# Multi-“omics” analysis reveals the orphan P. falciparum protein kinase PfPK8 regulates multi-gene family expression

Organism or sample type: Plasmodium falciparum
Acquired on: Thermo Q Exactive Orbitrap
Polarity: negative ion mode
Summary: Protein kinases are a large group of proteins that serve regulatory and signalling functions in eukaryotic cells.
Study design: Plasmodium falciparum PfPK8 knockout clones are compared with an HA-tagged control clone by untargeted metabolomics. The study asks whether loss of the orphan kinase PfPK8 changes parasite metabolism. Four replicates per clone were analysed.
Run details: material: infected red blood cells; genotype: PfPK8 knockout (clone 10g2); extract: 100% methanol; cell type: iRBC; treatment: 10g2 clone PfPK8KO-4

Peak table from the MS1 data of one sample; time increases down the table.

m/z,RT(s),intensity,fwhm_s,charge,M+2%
221.155,1691,2.2e5,20,-,-
144.067,1691,8.1e4,81,-,-
327.229,1691,7.9e4,11,-,-
286.177,1691,7.6e4,11,-,-
474.314,1691,6.8e4,12,-,-
283.240,1692,4.5e5,18,1,-
495.323,1692,3.0e5,16,1,-
255.197,1692,2.3e5,6,-,-
391.298,1692,2.2e5,14,-,-
225.184,1692,1.3e5,10,-,-
270.252,1692,9.6e4,7,-,-
185.105,1692,7.4e4,10,-,-
762.481,1693,1.4e5,5,-,-
99.045,1693,1.1e5,36,-,-
535.311,1693,1.0e5,16,-,-
159.066,1693,9.6e4,11,-,-
775.472,1693,7.7e4,5,-,-
227.220,1694,3.2e5,7,-,-
195.150,1694,1.8e5,7,-,-
288.156,1694,1.4e5,12,-,-
524.358,1694,1.3e5,5,-,-
257.151,1694,1.0e5,10,-,-
148.953,1694,9.3e4,10,-,-
87.617,1694,4.9e4,9,-,-
170.094,1694,4.9e4,9,-,-
235.121,1694,3.6e5,21,-,-
473.312,1694,2.9e5,17,-,-
742.500,1694,1.6e5,10,-,-
315.229,1694,6.7e4,8,-,-
214.164,1695,4.0e5,32,-,-
451.413,1695,1.3e5,5,-,-
215.012,1695,1.2e5,8,-,-
112.977,1696,3.8e5,13,-,-
451.263,1696,2.8e5,7,-,-
292.192,1696,1.8e5,25,-,-
225.137,1696,1.7e5,7,-,-
677.379,1696,1.4e5,5,-,-
371.219,1696,1.4e5,5,-,-
152.018,1696,1.3e5,17,-,-
185.129,1696,1.1e5,15,-,-
256.208,1696,7.6e4,7,-,-
340.261,1696,6.7e4,13,-,-
193.051,1696,5.2e4,39,-,-
91.022,1697,3.3e5,41,-,-
786.529,1697,3.2e5,11,1,-
723.503,1697,1.7e5,5,-,-
115.040,1697,1.6e5,5,-,-
760.513,1697,1.5e5,10,-,-
245.151,1697,1.3e5,9,-,-
812.544,1697,1.2e5,9,-,-
529.324,1697,7.6e4,16,-,-
248.582,1697,6.7e4,9,-,-
199.098,1697,5.9e4,13,-,-
185.082,1697,5.4e4,17,-,-
470.255,1697,5.0e4,7,-,-
835.534,1698,3.0e5,11,1,-
512.346,1698,2.2e5,12,-,-
121.030,1698,2.2e5,61,-,-
241.192,1698,1.4e5,21,-,-
717.476,1698,1.2e5,7,-,-
714.512,1698,1.1e5,5,-,-
327.180,1698,6.5e4,16,-,-
516.332,1699,4.2e5,20,-,-
462.246,1699,2.9e5,16,-,-
393.769,1699,2.8e5,9,2,-
115.076,1699,2.5e5,5,-,-
861.551,1699,2.1e5,8,1,-
271.166,1699,1.9e5,21,-,-
299.234,1699,1.8e5,15,-,-
738.511,1699,1.6e5,13,-,-
702.514,1699,1.5e5,14,-,-
223.145,1699,1.4e5,9,-,-
87.618,1699,1.0e5,11,-,-
309.219,1699,7.5e4,18,-,-
95.954,1699,6.0e4,11,-,-
625.419,1699,5.1e4,7,-,-
674.487,1699,5.1e4,5,-,-
255.210,1700,4.5e5,5,-,-
368.227,1700,2.1e5,13,-,-
810.529,1700,1.9e5,7,-,-
690.506,1700,1.8e5,4,-,-
321.219,1700,1.7e5,14,-,-
207.150,1700,1.6e5,20,-,-
461.251,1700,1.5e5,6,-,-
766.539,1700,1.4e5,10,-,-
199.145,1700,1.2e5,13,-,-
340.224,1700,7.5e4,7,-,-
688.494,1700,6.4e4,5,-,-
112.833,1700,6.0e4,19,-,-
282.252,1701,3.2e5,29,-,-
730.539,1701,2.5e5,17,-,-
285.271,1701,1.9e5,17,-,-
701.512,1701,1.8e5,16,-,-
206.155,1701,1.5e5,13,-,-
155.083,1701,1.4e5,12,-,-
386.238,1701,1.3e5,17,-,-
257.151,1701,8.6e4,5,-,-
379.753,1701,6.8e4,5,-,-
113.989,1703,4.8e5,61,1,-
742.538,1703,4.0e5,9,1,-
790.551,1703,3.0e5,18,-,-
699.481,1703,2.3e5,28,-,-
659.349,1703,1.8e5,10,-,-
145.123,1703,1.8e5,12,-,-
792.550,1703,1.6e5,8,-,-
248.973,1703,1.1e5,15,-,-
451.263,1704,3.8e5,7,-,-
301.238,1704,3.4e5,25,-,-
764.509,1704,3.0e5,25,1,-
242.221,1704,2.0e5,9,-,-
278.148,1704,1.6e5,24,-,-
451.830,1704,1.6e5,23,-,-
254.221,1704,9.2e4,6,-,-
501.329,1704,7.8e4,18,-,-
224.166,1705,3.4e5,27,-,-
185.155,1705,3.0e5,12,-,-
169.098,1705,2.1e5,20,-,-
266.151,1705,2.1e5,7,-,-
250.145,1705,1.9e5,17,-,-
482.831,1705,1.8e5,11,-,-
313.238,1705,1.5e5,9,-,-
471.320,1705,8.1e4,8,-,-
115.940,1705,7.8e4,12,-,-
693.493,1705,2.5e5,25,-,-
657.419,1705,1.7e5,8,-,-
267.233,1705,6.5e4,12,-,-
230.210,1705,5.3e4,5,-,-
273.207,1706,4.2e5,19,-,-
211.145,1706,2.8e5,9,-,-
903.666,1706,2.8e5,19,1,-
497.335,1706,2.7e5,20,-,-
340.203,1706,2.3e5,12,-,-
298.156,1706,2.2e5,9,-,-
761.479,1706,2.0e5,8,-,-
483.319,1706,1.8e5,11,-,-
755.493,1706,1.6e5,10,-,-
473.282,1706,1.6e5,19,-,-
965.666,1707,3.4e5,26,-,-
112.993,1707,3.3e5,23,-,-
490.306,1707,3.3e5,13,-,-
468.327,1707,2.2e5,4,-,-
778.523,1707,2.0e5,18,-,-
225.184,1707,2.0e5,5,-,-
229.171,1707,1.9e5,8,-,-
241.181,1707,1.9e5,6,-,-
985.748,1707,8.2e4,7,-,-
435.227,1707,8.2e4,16,-,-
715.471,1708,2.4e5,8,1,-
465.307,1708,1.8e5,7,-,-
989.673,1708,1.6e5,17,-,-
313.164,1708,1.5e5,24,-,-
378.265,1708,7.0e4,10,-,-
680.507,1709,2.7e5,29,-,-
270.182,1709,2.5e5,17,-,-
529.325,1709,1.5e5,6,-,-
257.151,1709,1.3e5,11,-,-
114.932,1709,1.0e5,18,-,-
225.170,1709,9.7e4,6,-,-
264.160,1709,8.3e4,20,-,-
327.229,1709,7.4e4,11,-,-
154.087,1709,6.5e4,13,-,-
595.419,1710,3.7e5,22,-,-
213.012,1710,3.4e5,12,-,-
230.155,1710,2.8e5,16,-,-
325.213,1710,9.7e4,30,-,-
258.242,1710,6.0e4,7,-,-
625.417,1710,5.9e4,7,-,-
112.977,1711,4.2e5,7,-,-
214.833,1711,3.8e5,8,-,-
248.080,1711,3.1e5,20,-,-
309.174,1711,1.9e5,13,-,-
677.376,1711,1.9e5,14,-,-
213.150,1711,1.1e5,31,-,-
315.254,1711,8.1e4,11,-,-
270.252,1711,7.2e4,5,-,-
145.051,1711,6.8e4,7,-,-
158.082,1711,6.3e4,8,-,-
125.900,1712,4.0e5,27,-,-
717.480,1712,3.3e5,8,-,-
203.869,1712,3.1e5,21,-,-
242.159,1712,3.1e5,19,-,-
277.217,1712,3.0e5,15,-,-
212.835,1712,2.7e5,13,3,-
205.867,1712,2.6e5,18,-,-
142.124,1712,2.4e5,9,-,-
513.831,1712,2.3e5,10,-,-
904.669,1712,2.2e5,5,-,-
749.487,1712,2.1e5,13,-,-
225.137,1712,1.9e5,9,-,-
461.251,1712,9.9e4,6,-,-
471.262,1712,9.6e4,5,-,-
114.940,1712,9.5e4,27,-,-
694.496,1712,8.7e4,10,-,-
339.229,1712,8.1e4,36,-,-
777.520,1713,4.5e5,25,-,-
229.156,1713,3.9e5,41,-,-
482.330,1713,3.8e5,19,-,-
137.941,1713,3.4e5,18,-,-
451.396,1713,2.9e5,3,-,-
966.669,1713,2.5e5,5,-,-
718.535,1713,2.4e5,9,-,-
453.306,1713,1.7e5,21,-,-
243.196,1714,2.0e5,5,-,-
496.307,1714,1.8e5,14,-,-
295.228,1714,1.4e5,14,-,-
327.180,1714,8.0e4,9,-,-
340.260,1714,6.7e4,5,-,-
269.212,1715,4.3e5,19,1,-
673.481,1715,2.1e5,8,-,-
198.059,1715,1.8e5,12,-,-
401.256,1715,1.7e5,10,-,-
213.078,1715,1.6e5,5,-,-
340.224,1715,1.4e5,12,-,-
678.561,1715,9.4e4,28,-,-
155.083,1715,8.6e4,7,-,-
299.259,1715,3.5e5,10,-,-
394.271,1715,1.6e5,10,-,-
198.186,1716,1.8e5,12,-,-
482.831,1716,8.4e4,17,-,-
481.333,1717,1.8e5,5,-,-
731.544,1717,1.7e5,7,-,-
235.121,1717,1.7e5,7,-,-
455.324,1717,1.5e5,21,-,-
690.507,1717,1.3e5,5,-,-
98.967,1717,5.8e4,12,-,-
227.244,1718,1.7e5,10,-,-
378.265,1719,6.2e4,5,-,-
207.150,1720,1.4e5,6,-,-
187.098,1720,1.3e5,7,-,-
125.072,1720,1.2e5,10,-,-
471.262,1720,6.4e4,6,-,-
297.218,1721,1.4e5,13,-,-
371.219,1721,1.1e5,10,-,-
112.977,1722,2.7e5,4,-,-
702.515,1722,1.5e5,14,-,-
714.477,1722,1.4e5,28,-,-
451.417,1722,1.1e5,9,-,-
170.155,1722,9.7e4,17,-,-
766.539,1723,1.4e5,17,-,-
823.589,1723,8.0e4,16,-,-
270.252,1723,7.9e4,5,-,-
836.540,1724,9.5e4,14,-,-
223.145,1724,9.2e4,8,-,-
223.798,1724,8.5e4,6,-,-
114.933,1724,6.7e4,14,-,-
746.562,1725,2.7e5,46,-,-
761.477,1725,2.4e5,20,1,-
529.324,1725,1.1e5,16,1,-
327.229,1725,9.0e4,21,-,-
535.312,1725,8.8e4,13,-,-
194.868,1725,8.7e4,9,-,-
848.601,1725,8.4e4,34,-,-
261.137,1725,8.1e4,16,-,-
1196.890,1725,7.9e4,18,1,-
1014.783,1725,7.3e4,83,-,-
699.480,1726,2.3e5,21,-,-
451.395,1726,1.7e5,6,-,-
112.973,1726,1.5e5,5,-,-
449.315,1726,6.8e4,11,-,-
760.515,1726,6.7e4,6,-,-
225.170,1726,5.8e4,4,-,-
713.474,1727,4.7e5,42,-,-
822.586,1727,1.2e5,55,-,-
768.554,1727,9.9e4,27,-,-
112.999,1727,9.0e4,7,-,-
810.529,1727,8.7e4,14,-,-
461.250,1727,8.0e4,7,-,-
256.167,1727,6.1e4,13,-,-
703.516,1727,5.9e4,9,-,-
112.994,1728,2.9e5,12,-,-
225.115,1728,1.1e5,13,-,-
451.243,1728,1.0e5,10,-,-
225.184,1728,1.0e5,8,-,-
216.830,1728,9.5e4,12,-,-
474.314,1728,8.4e4,17,-,-
677.620,1728,8.0e4,9,-,-
719.537,1728,5.2e4,20,-,-
112.979,1729,2.0e5,9,-,-
227.130,1729,8.2e4,28,-,-
435.226,1729,4.9e4,7,-,-
794.559,1730,8.5e4,9,-,-
196.867,1730,5.9e4,11,-,-
113.061,1730,5.5e4,8,-,-
517.331,1730,5.3e4,9,-,-
750.545,1730,5.2e4,11,-,-
288.156,1731,7.7e4,9,-,-
820.571,1731,5.7e4,26,-,-
850.617,1731,4.9e4,36,-,-
1013.778,1732,8.7e4,92,-,-
451.414,1733,5.8e4,8,-,-
985.748,1734,1.1e5,48,-,-
127.897,1734,8.2e4,33,-,-
149.097,1734,5.8e4,16,-,-
112.977,1738,2.7e5,11,-,-
134.865,1738,7.7e4,22,-,-
163.113,1738,7.3e4,33,-,-
132.868,1738,6.7e4,31,-,-
223.798,1739,8.0e4,22,-,-
986.752,1739,5.9e4,42,-,-
221.801,1739,5.6e4,8,-,-
112.977,1741,2.2e5,12,-,-
829.540,1742,5.3e4,58,-,-
163.051,1743,1.5e5,26,-,-
1011.763,1743,7.2e4,70,-,-
229.109,1744,2.9e5,22,1,-
103.015,1745,8.5e4,64,-,-
800.506,1745,5.0e4,39,-,-
828.537,1747,9.2e4,67,-,-
120.046,1749,6.2e4,24,-,-
1012.767,1749,4.8e4,65,-,-
214.118,1751,6.6e4,16,-,-
213.115,1754,4.4e5,22,-,-
112.979,1758,1.5e5,15,-,-
112.977,1765,2.3e5,23,-,-
93.034,1765,1.4e5,16,-,-
112.993,1765,2.1e5,8,-,-
112.977,1773,2.2e5,7,-,-
96.970,1773,1.6e5,19,-,-
150.002,1779,8.5e4,18,-,-
112.993,1780,1.9e5,16,-,-
112.994,1787,2.1e5,8,-,-
112.974,1787,9.4e4,6,-,-
112.977,1791,2.0e5,23,-,-
96.970,1792,1.5e5,45,-,-
112.979,1809,1.4e5,12,-,-
112.973,1810,7.5e4,13,-,-
112.994,1817,2.3e5,5,-,-
227.225,1817,5.3e4,12,-,-
101.061,1818,1.4e5,101,-,-
112.972,1818,5.3e4,4,-,-
149.018,1820,7.2e4,16,-,-
112.977,1822,2.1e5,11,-,-
112.973,1822,6.4e4,6,-,-
112.979,1829,1.5e5,8,-,-
112.978,1833,2.2e5,12,-,-
112.996,1833,1.4e5,5,-,-
227.178,1833,5.0e4,28,-,-
112.973,1835,7.2e4,11,-,-
112.992,1845,1.3e5,30,-,-
112.979,1853,1.1e5,15,-,-
112.973,1853,7.9e4,8,-,-
112.977,1857,2.2e5,16,-,-
112.999,1859,7.1e4,5,-,-
255.197,1860,4.8e4,12,-,-
112.993,1864,2.2e5,4,-,-
255.261,1864,5.0e4,27,-,-
227.225,1864,4.9e4,23,-,-
111.020,1866,2.6e5,15,-,-
96.970,1874,1.3e5,15,-,-
112.994,1877,2.0e5,12,-,-
112.973,1884,5.8e4,9,-,-
96.970,1888,1.5e5,24,-,-
112.993,1891,2.2e5,20,-,-
150.998,1891,5.2e4,9,-,-
112.977,1892,2.2e5,14,-,-
112.972,1897,5.1e4,9,-,-
87.045,1901,6.0e4,63,-,-
112.979,1906,1.4e5,7,-,-
112.973,1907,7.0e4,9,-,-
